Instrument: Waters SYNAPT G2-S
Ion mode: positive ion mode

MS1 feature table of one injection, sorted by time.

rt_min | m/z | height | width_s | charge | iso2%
0.71 | 289.139 | 8.5e2 | 9 | - | -
0.71 | 153.066 | 8.5e2 | 20 | - | -
0.71 | 315.155 | 6.9e2 | 8 | - | -
0.71 | 163.061 | 6.3e2 | 12 | - | -
0.71 | 359.193 | 5.0e2 | 8 | - | -
0.71 | 218.102 | 3.7e2 | 7 | - | -
0.73 | 155.082 | 7.9e3 | 6 | 1 | -
0.73 | 207.113 | 7.0e3 | 3 | - | -
0.73 | 290.124 | 6.3e3 | 7 | 1 | -
0.73 | 138.055 | 5.5e3 | 4 | - | -
0.73 | 152.056 | 3.8e3 | 4 | - | -
0.73 | 442.192 | 3.6e3 | 4 | - | -
0.73 | 280.139 | 2.8e3 | 3 | - | -
0.73 | 243.098 | 2.8e3 | 4 | - | -
0.73 | 276.108 | 2.2e3 | 7 | - | -
0.73 | 186.112 | 1.9e3 | 5 | - | -
0.73 | 453.125 | 1.7e3 | 3 | - | -
0.73 | 491.086 | 1.6e3 | 6 | - | -
0.73 | 394.073 | 1.5e3 | 6 | - | -
0.73 | 234.133 | 1.4e3 | 6 | - | -
0.73 | 319.162 | 1.4e3 | 5 | - | -
0.73 | 241.031 | 1.2e3 | 5 | - | -
0.73 | 413.107 | 1.1e3 | 10 | - | -
0.73 | 226.119 | 1.1e3 | 10 | - | -
0.73 | 209.093 | 9.3e2 | 4 | - | -
0.73 | 274.093 | 8.8e2 | 8 | - | -
0.73 | 203.103 | 8.1e2 | 14 | - | -
0.75 | 364.063 | 7.1e3 | 4 | - | -
0.75 | 112.040 | 5.8e3 | 4 | - | -
0.75 | 144.066 | 5.8e3 | 4 | - | -
0.75 | 122.024 | 4.6e3 | 6 | - | -
0.75 | 144.113 | 3.2e3 | 4 | - | -
0.75 | 102.055 | 2.7e3 | 9 | - | -
0.75 | 140.035 | 2.4e3 | 5 | - | -
0.75 | 135.029 | 2.4e3 | 8 | - | -
0.75 | 215.139 | 2.3e3 | 7 | - | -
0.75 | 353.085 | 2.1e3 | 3 | - | -
0.75 | 329.141 | 1.8e3 | 4 | - | -
0.75 | 146.081 | 1.8e3 | 5 | - | -
0.75 | 238.073 | 1.7e3 | 15 | - | -
0.75 | 281.111 | 1.7e3 | 3 | - | -
0.75 | 288.107 | 9.8e2 | 9 | - | -
0.75 | 314.108 | 8.7e2 | 6 | - | -
0.75 | 187.071 | 6.9e2 | 14 | - | -
0.75 | 254.104 | 6.4e2 | 16 | - | -
0.76 | 169.061 | 7.2e3 | 4 | - | -
0.76 | 264.054 | 4.3e3 | 3 | - | -
0.76 | 345.093 | 4.2e3 | 4 | - | -
0.76 | 282.072 | 3.9e3 | 6 | - | -
0.76 | 162.058 | 3.9e3 | 4 | - | -
0.76 | 124.076 | 3.2e3 | 4 | - | -
0.76 | 314.036 | 2.8e3 | 5 | - | -
0.76 | 179.118 | 2.7e3 | 7 | - | -
0.76 | 200.037 | 2.0e3 | 3 | - | -
0.76 | 246.109 | 1.8e3 | 5 | - | -
0.76 | 110.061 | 1.8e3 | 4 | - | -
0.76 | 188.092 | 1.7e3 | 7 | - | -
0.76 | 226.071 | 9.8e2 | 14 | - | -
0.78 | 190.071 | 3.8e3 | 3 | - | -
0.78 | 172.061 | 3.0e3 | 8 | - | -
0.78 | 148.061 | 2.6e3 | 7 | - | -
0.78 | 110.035 | 2.2e3 | 4 | - | -
0.78 | 533.220 | 2.1e3 | 4 | - | -
0.78 | 127.061 | 1.8e3 | 6 | - | -
0.78 | 148.039 | 1.4e3 | 4 | - | -
0.78 | 162.076 | 1.2e3 | 5 | - | -
0.78 | 241.083 | 1.1e3 | 6 | - | -
0.78 | 197.006 | 9.9e2 | 8 | - | -
0.78 | 296.100 | 9.6e2 | 9 | - | -
0.78 | 244.130 | 9.4e2 | 5 | - | -
0.78 | 391.020 | 8.7e2 | 5 | - | -
0.78 | 246.042 | 6.6e2 | 8 | - | -
0.80 | 276.090 | 8.4e3 | 5 | - | -
0.80 | 327.011 | 6.4e3 | 4 | - | -
0.80 | 126.055 | 5.9e3 | 13 | - | -
0.80 | 210.113 | 5.8e3 | 5 | - | -
0.80 | 224.091 | 5.0e3 | 6 | - | -
0.80 | 312.111 | 4.3e3 | 5 | - | -
0.80 | 496.165 | 3.8e3 | 4 | - | -
0.80 | 240.095 | 3.7e3 | 8 | - | -
0.80 | 517.095 | 3.6e3 | 5 | - | -
0.80 | 201.087 | 3.3e3 | 5 | - | -
0.80 | 115.087 | 2.9e3 | 4 | - | -
0.80 | 220.129 | 2.8e3 | 5 | - | -
0.80 | 218.114 | 2.6e3 | 7 | - | -
0.80 | 501.120 | 2.5e3 | 5 | - | -
0.80 | 180.102 | 2.5e3 | 10 | - | -
0.80 | 316.103 | 2.2e3 | 5 | - | -
0.80 | 192.102 | 2.2e3 | 5 | - | -
0.80 | 182.048 | 1.9e3 | 5 | - | -
0.80 | 334.113 | 1.9e3 | 4 | - | -
0.80 | 246.096 | 1.9e3 | 5 | - | -
0.80 | 134.060 | 1.7e3 | 8 | - | -
0.80 | 140.119 | 1.5e3 | 6 | - | -
0.80 | 135.006 | 1.4e3 | 4 | - | -
0.80 | 499.112 | 1.2e3 | 5 | - | -
0.80 | 157.097 | 1.1e3 | 9 | - | -
0.80 | 183.076 | 1.0e3 | 6 | - | -
0.80 | 399.126 | 9.5e2 | 4 | - | -
0.80 | 232.117 | 7.5e2 | 11 | - | -
0.81 | 158.129 | 6.3e3 | 6 | - | -
0.81 | 227.091 | 3.9e3 | 5 | - | -
0.81 | 459.089 | 3.6e3 | 5 | - | -
0.81 | 233.113 | 3.5e3 | 5 | - | -
0.81 | 443.115 | 3.2e3 | 6 | - | -
0.81 | 171.113 | 3.2e3 | 4 | - | -
0.81 | 262.091 | 2.7e3 | 6 | - | -
0.81 | 370.073 | 2.7e3 | 5 | - | -
0.81 | 430.197 | 2.3e3 | 4 | - | -
0.81 | 112.087 | 2.0e3 | 12 | - | -
0.81 | 184.097 | 2.0e3 | 5 | - | -
0.81 | 185.128 | 1.4e3 | 6 | - | -
0.81 | 174.124 | 1.2e3 | 6 | - | -
0.81 | 230.066 | 1.1e3 | 6 | - | -
0.81 | 136.039 | 1.1e3 | 12 | - | -
0.81 | 387.197 | 6.5e2 | 8 | - | -
0.81 | 272.072 | 5.5e2 | 16 | - | -
0.84 | 184.108 | 7.9e3 | 5 | - | -
0.84 | 230.113 | 7.0e3 | 7 | - | -
0.84 | 261.094 | 5.9e3 | 4 | - | -
0.84 | 186.022 | 3.4e3 | 5 | - | -
0.84 | 243.098 | 3.3e3 | 7 | - | -
0.84 | 227.103 | 3.1e3 | 13 | - | -
0.84 | 250.038 | 3.0e3 | 5 | - | -
0.84 | 168.114 | 2.5e3 | 7 | - | -
0.84 | 295.128 | 2.3e3 | 5 | - | -
0.84 | 313.139 | 2.2e3 | 7 | - | -
0.84 | 204.088 | 2.0e3 | 5 | - | -
0.84 | 253.082 | 1.9e3 | 7 | - | -
0.84 | 111.008 | 1.9e3 | 5 | - | -
0.84 | 199.108 | 1.5e3 | 6 | - | -
0.84 | 306.155 | 1.5e3 | 6 | - | -
0.84 | 275.160 | 1.3e3 | 6 | - | -
0.84 | 160.097 | 1.3e3 | 5 | - | -
0.84 | 231.144 | 1.3e3 | 8 | - | -
0.84 | 210.078 | 1.2e3 | 10 | - | -
0.84 | 139.003 | 1.2e3 | 7 | - | -
0.84 | 199.021 | 1.1e3 | 7 | - | -
0.84 | 228.069 | 9.6e2 | 7 | - | -
0.84 | 246.133 | 8.7e2 | 10 | - | -
0.84 | 181.098 | 8.4e2 | 18 | - | -
0.84 | 319.095 | 8.4e2 | 6 | - | -
0.84 | 203.048 | 6.9e2 | 6 | - | -
0.84 | 258.080 | 6.4e2 | 5 | - | -
0.84 | 303.069 | 5.7e2 | 5 | - | -
0.84 | 159.029 | 5.7e2 | 10 | - | -
0.84 | 206.048 | 5.2e2 | 14 | - | -
0.84 | 218.139 | 4.7e2 | 6 | - | -
0.86 | 314.124 | 7.4e3 | 8 | - | -
0.86 | 256.082 | 6.0e3 | 5 | - | -
0.86 | 326.124 | 5.7e3 | 6 | 1 | -
0.86 | 167.071 | 5.5e3 | 6 | - | -
0.86 | 180.052 | 5.2e3 | 7 | - | -
0.86 | 184.060 | 4.6e3 | 5 | - | -
0.86 | 245.150 | 3.6e3 | 5 | - | -
0.86 | 217.119 | 3.3e3 | 5 | - | -
0.86 | 227.067 | 2.9e3 | 6 | - | -
0.86 | 617.240 | 2.6e3 | 5 | - | -
0.86 | 166.049 | 2.5e3 | 5 | - | -
0.86 | 138.092 | 2.2e3 | 5 | - | -
0.86 | 242.158 | 1.7e3 | 27 | - | -
0.86 | 238.070 | 1.6e3 | 14 | - | -
0.86 | 253.119 | 1.4e3 | 5 | - | -
0.86 | 135.044 | 1.3e3 | 7 | - | -
0.86 | 198.088 | 1.0e3 | 8 | - | -
0.86 | 267.145 | 1.0e3 | 4 | - | -
0.86 | 149.060 | 8.1e2 | 6 | - | -
0.86 | 400.073 | 7.3e2 | 5 | - | -
0.86 | 241.117 | 4.9e2 | 16 | - | -
0.86 | 232.027 | 4.1e2 | 7 | - | -
0.88 | 170.045 | 4.7e3 | 6 | - | -
0.88 | 124.040 | 4.5e3 | 4 | - | -
0.88 | 383.095 | 3.7e3 | 4 | - | -
0.88 | 210.037 | 3.0e3 | 3 | - | -
0.88 | 223.108 | 2.0e3 | 7 | - | -
0.88 | 220.083 | 1.8e3 | 7 | - | -
0.88 | 227.139 | 1.6e3 | 7 | - | -
0.88 | 220.062 | 1.3e3 | 6 | - | -
0.88 | 275.124 | 8.0e2 | 6 | - | -
0.88 | 260.076 | 6.5e2 | 9 | - | -
0.89 | 215.103 | 8.0e3 | 5 | - | -
0.89 | 200.103 | 7.7e3 | 4 | - | -
0.89 | 160.108 | 7.4e3 | 4 | 1 | -
0.89 | 289.140 | 7.4e3 | 4 | - | -
0.89 | 200.038 | 4.4e3 | 4 | - | -
0.89 | 284.024 | 4.3e3 | 4 | - | -
0.89 | 261.145 | 3.5e3 | 5 | - | -
0.89 | 218.048 | 3.5e3 | 5 | - | -
0.89 | 332.097 | 2.3e3 | 4 | - | -
0.89 | 197.092 | 2.1e3 | 5 | - | -
0.89 | 143.082 | 1.9e3 | 6 | - | -
0.89 | 212.103 | 1.9e3 | 5 | - | -
0.89 | 214.120 | 1.7e3 | 3 | - | -
0.89 | 156.981 | 1.6e3 | 4 | - | -
0.89 | 354.079 | 1.6e3 | 4 | - | -
0.89 | 100.076 | 1.5e3 | 8 | - | -
0.89 | 226.107 | 1.4e3 | 5 | - | -
0.89 | 347.156 | 1.4e3 | 9 | - | -
0.89 | 255.097 | 8.6e2 | 13 | - | -
0.89 | 350.180 | 7.0e2 | 4 | - | -
0.89 | 319.149 | 6.0e2 | 4 | - | -
0.89 | 237.089 | 5.9e2 | 11 | - | -
0.89 | 148.077 | 4.3e2 | 11 | - | -
0.91 | 262.038 | 8.5e3 | 3 | - | -
0.91 | 216.033 | 7.1e3 | 3 | - | -
0.91 | 160.076 | 7.0e3 | 3 | - | -
0.91 | 177.103 | 7.0e3 | 5 | - | -
0.91 | 315.166 | 4.5e3 | 3 | - | -
0.91 | 122.027 | 3.3e3 | 4 | - | -
0.91 | 143.034 | 2.9e3 | 4 | - | -
0.91 | 398.069 | 2.7e3 | 4 | - | -
0.91 | 223.020 | 2.4e3 | 4 | - | -
0.91 | 195.026 | 1.7e3 | 6 | - | -
0.91 | 329.146 | 1.5e3 | 6 | - | -
0.91 | 125.023 | 1.0e3 | 9 | - | -
0.91 | 259.093 | 8.5e2 | 6 | - | -
0.91 | 190.052 | 7.2e2 | 8 | - | -
0.91 | 173.092 | 5.2e2 | 4 | - | -
0.91 | 123.092 | 4.1e2 | 4 | - | -
0.93 | 297.058 | 7.4e3 | 6 | - | -
0.93 | 229.119 | 7.2e3 | 3 | 1 | -
0.93 | 187.108 | 4.7e3 | 4 | - | -
0.93 | 293.122 | 4.0e3 | 5 | - | -
0.93 | 191.037 | 4.0e3 | 4 | - | -
0.93 | 135.056 | 3.9e3 | 6 | - | -
0.93 | 269.112 | 3.6e3 | 5 | - | -
0.93 | 169.098 | 3.1e3 | 5 | - | -
0.93 | 183.113 | 2.8e3 | 3 | - | -
0.93 | 208.063 | 2.7e3 | 6 | - | -
0.93 | 119.016 | 2.7e3 | 4 | - | -
0.93 | 145.050 | 2.6e3 | 4 | - | -
0.93 | 124.076 | 2.6e3 | 4 | - | -
0.93 | 343.063 | 2.4e3 | 4 | - | -
0.93 | 176.092 | 2.1e3 | 6 | - | -
0.93 | 247.129 | 1.6e3 | 3 | - | -
0.93 | 211.108 | 1.5e3 | 8 | - | -
0.93 | 141.103 | 1.4e3 | 5 | - | -
0.93 | 288.118 | 1.3e3 | 12 | - | -
0.93 | 488.175 | 1.1e3 | 6 | - | -
0.93 | 506.187 | 1.0e3 | 6 | - | -
0.93 | 230.046 | 1.0e3 | 3 | - | -
0.93 | 310.101 | 8.8e2 | 5 | - | -
0.93 | 417.152 | 7.5e2 | 4 | - | -
0.93 | 183.077 | 5.3e2 | 7 | - | -
0.93 | 214.109 | 4.8e2 | 11 | - | -
0.95 | 256.093 | 5.6e3 | 4 | - | -
0.95 | 348.070 | 4.6e3 | 6 | - | -
0.95 | 286.140 | 3.5e3 | 4 | - | -
0.95 | 158.082 | 3.0e3 | 5 | - | -
0.95 | 221.092 | 3.0e3 | 6 | - | -
0.95 | 259.075 | 2.8e3 | 4 | - | -
0.95 | 242.065 | 1.6e3 | 4 | - | -
0.95 | 228.086 | 1.5e3 | 8 | - | -
0.95 | 483.085 | 1.2e3 | 4 | - | -
0.95 | 621.143 | 1.1e3 | 5 | - | -
0.95 | 188.056 | 9.1e2 | 6 | - | -
0.95 | 605.167 | 8.3e2 | 6 | - | -
0.95 | 224.103 | 5.4e2 | 9 | - | -
0.95 | 327.068 | 5.3e2 | 6 | - | -
0.95 | 212.039 | 5.1e2 | 6 | - | -
0.95 | 275.069 | 4.2e2 | 16 | - | -
0.96 | 370.172 | 3.0e3 | 4 | - | -
0.96 | 226.119 | 2.9e3 | 4 | - | -
0.96 | 421.084 | 2.6e3 | 5 | - | -
0.96 | 416.155 | 1.6e3 | 4 | - | -
0.96 | 141.019 | 1.6e3 | 6 | - | -
0.96 | 225.086 | 1.5e3 | 12 | - | -
0.96 | 110.060 | 1.5e3 | 5 | - | -
0.96 | 154.050 | 1.4e3 | 6 | - | -
0.96 | 196.097 | 1.1e3 | 6 | - | -
0.96 | 515.208 | 9.9e2 | 4 | - | -
0.96 | 296.076 | 4.7e2 | 7 | - | -
0.98 | 128.071 | 8.1e3 | 4 | 1 | -
0.98 | 304.103 | 7.1e3 | 4 | - | -
0.98 | 283.139 | 7.0e3 | 5 | - | -
0.98 | 258.108 | 2.5e3 | 4 | - | -
0.98 | 178.098 | 1.6e3 | 7 | - | -
0.98 | 224.055 | 1.2e3 | 4 | - | -
0.98 | 604.259 | 8.0e2 | 3 | - | -
0.98 | 241.130 | 7.5e2 | 4 | - | -
0.98 | 465.074 | 7.1e2 | 5 | - | -
0.98 | 256.081 | 6.7e2 | 5 | - | -
0.98 | 277.087 | 6.7e2 | 7 | - | -
0.98 | 266.069 | 6.0e2 | 9 | - | -
0.98 | 174.887 | 3.9e2 | 13 | - | -
0.98 | 113.059 | 3.8e2 | 6 | - | -
1.00 | 185.092 | 4.9e3 | 4 | - | -
1.00 | 167.082 | 2.7e3 | 4 | - | -
1.00 | 198.075 | 2.2e3 | 8 | - | -
1.00 | 149.071 | 2.2e3 | 4 | - | -
1.00 | 261.053 | 1.5e3 | 4 | - | -
1.00 | 270.095 | 1.2e3 | 6 | - | -
1.00 | 230.103 | 9.7e2 | 7 | - | -
1.00 | 430.133 | 6.3e2 | 4 | - | -
1.00 | 333.121 | 4.6e2 | 5 | - | -
1.00 | 488.199 | 3.8e2 | 8 | - | -
1.01 | 215.139 | 2.7e3 | 4 | - | -
1.01 | 132.102 | 2.5e3 | 4 | - | -
1.01 | 210.076 | 2.2e3 | 7 | - | -
1.01 | 194.081 | 2.2e3 | 5 | - | -
1.01 | 423.090 | 1.3e3 | 7 | - | -
1.01 | 321.081 | 1.2e3 | 4 | - | -
1.01 | 206.102 | 1.2e3 | 6 | - | -
1.01 | 180.088 | 1.1e3 | 5 | - | -
1.01 | 142.097 | 7.5e2 | 4 | - | -
1.01 | 240.098 | 6.1e2 | 5 | - | -
1.03 | 172.097 | 6.8e3 | 4 | - | -
1.03 | 130.087 | 6.5e3 | 5 | - | -
1.03 | 126.092 | 4.1e3 | 4 | - | -
1.03 | 223.145 | 3.2e3 | 4 | - | -
1.03 | 225.123 | 2.9e3 | 4 | - | -
1.03 | 413.105 | 2.7e3 | 4 | - | -
1.03 | 249.123 | 2.6e3 | 4 | - | -
1.03 | 154.086 | 2.2e3 | 5 | - | -
1.03 | 270.108 | 2.1e3 | 10 | - | -
1.03 | 289.115 | 2.0e3 | 4 | - | -
1.03 | 185.043 | 1.9e3 | 9 | - | -
1.03 | 119.035 | 1.3e3 | 3 | - | -
1.03 | 128.107 | 7.5e2 | 4 | - | -
1.03 | 158.913 | 6.0e2 | 10 | - | -
1.03 | 394.171 | 3.5e2 | 5 | - | -
1.05 | 384.051 | 4.3e3 | 4 | - | -
1.05 | 107.050 | 3.8e3 | 6 | - | -
1.05 | 151.061 | 3.7e3 | 3 | - | -
1.05 | 146.060 | 3.5e3 | 4 | - | -
1.05 | 237.087 | 3.0e3 | 3 | - | -
1.05 | 340.063 | 1.7e3 | 4 | - | -
1.05 | 260.022 | 1.6e3 | 3 | - | -
1.05 | 170.093 | 1.6e3 | 4 | - | -
1.05 | 402.143 | 1.4e3 | 4 | - | -
1.05 | 286.091 | 1.3e3 | 3 | - | -
1.05 | 240.087 | 1.2e3 | 5 | - | -
1.05 | 332.077 | 1.1e3 | 8 | - | -
1.05 | 314.068 | 1.1e3 | 11 | - | -
1.05 | 348.050 | 9.6e2 | 4 | - | -
1.05 | 140.035 | 9.2e2 | 4 | - | -
1.05 | 287.073 | 8.7e2 | 9 | - | -
1.05 | 492.254 | 8.3e2 | 7 | - | -
1.05 | 369.080 | 5.8e2 | 3 | - | -
1.05 | 347.094 | 4.9e2 | 9 | - | -
1.05 | 330.040 | 4.8e2 | 12 | - | -
1.05 | 263.888 | 4.1e2 | 14 | - | -
1.07 | 174.055 | 3.2e3 | 4 | - | -
1.07 | 348.068 | 3.0e3 | 7 | - | -
1.07 | 215.103 | 2.1e3 | 5 | - | -
1.07 | 134.027 | 1.9e3 | 5 | - | -
1.07 | 176.038 | 1.5e3 | 3 | - | -
1.07 | 229.032 | 1.2e3 | 5 | - | -
1.07 | 249.873 | 6.3e2 | 12 | - | -
1.07 | 364.041 | 4.8e2 | 5 | - | -
1.08 | 186.076 | 3.4e3 | 6 | - | -
1.08 | 616.258 | 2.3e3 | 6 | - | -
1.08 | 144.066 | 1.8e3 | 7 | - | -
1.08 | 495.096 | 1.6e3 | 5 | - | -
1.08 | 150.103 | 1.3e3 | 4 | - | -
1.08 | 416.177 | 1.3e3 | 4 | - | -
1.08 | 110.035 | 8.9e2 | 5 | - | -
1.08 | 202.107 | 6.8e2 | 9 | - | -
1.08 | 159.029 | 5.9e2 | 7 | - | -
1.08 | 145.106 | 4.3e2 | 13 | - | -
1.11 | 196.097 | 8.1e3 | 5 | - | -
1.11 | 108.045 | 4.2e3 | 5 | - | -
1.11 | 132.102 | 4.2e3 | 5 | - | -
1.11 | 158.081 | 3.7e3 | 5 | - | -
1.11 | 110.060 | 3.4e3 | 5 | - | -
1.11 | 168.065 | 3.4e3 | 7 | - | -
1.11 | 422.195 | 1.9e3 | 4 | - | -
1.11 | 229.065 | 1.7e3 | 5 | - | -
1.11 | 122.024 | 1.5e3 | 6 | - | -
1.11 | 152.071 | 1.5e3 | 6 | - | -
1.11 | 259.129 | 1.2e3 | 8 | - | -
1.11 | 310.175 | 9.1e2 | 4 | - | -
1.11 | 135.056 | 8.8e2 | 5 | - | -
1.11 | 207.075 | 7.1e2 | 7 | - | -
1.11 | 138.019 | 4.1e2 | 8 | - | -
1.11 | 214.120 | 4.0e2 | 7 | - | -
1.13 | 195.077 | 5.9e3 | 3 | - | -
1.13 | 127.039 | 4.3e3 | 7 | 1 | -
1.13 | 343.161 | 2.5e3 | 5 | - | -
1.13 | 244.129 | 1.9e3 | 5 | - | -
1.13 | 125.071 | 1.3e3 | 7 | - | -
1.13 | 250.074 | 1.2e3 | 5 | - | -
1.13 | 404.086 | 9.1e2 | 3 | - | -
1.13 | 143.033 | 5.3e2 | 8 | - | -
1.15 | 233.113 | 5.7e3 | 4 | - | -
1.15 | 114.067 | 4.9e3 | 4 | - | -
1.15 | 187.108 | 3.8e3 | 5 | - | -
1.15 | 230.113 | 3.6e3 | 4 | - | -
1.15 | 100.076 | 3.0e3 | 11 | - | -
1.15 | 210.076 | 1.8e3 | 6 | - | -
1.15 | 127.123 | 1.7e3 | 3 | - | -
1.15 | 188.092 | 1.6e3 | 7 | - | -
1.15 | 255.096 | 1.1e3 | 5 | - | -
1.15 | 283.141 | 1.1e3 | 4 | - | -
1.15 | 143.082 | 9.9e2 | 5 | - | -
1.15 | 104.072 | 8.9e2 | 4 | - | -
1.15 | 462.195 | 8.5e2 | 4 | - | -
1.15 | 200.130 | 3.5e2 | 6 | - | -
1.16 | 145.050 | 8.2e3 | 7 | - | -
1.16 | 359.037 | 7.6e3 | 4 | - | -
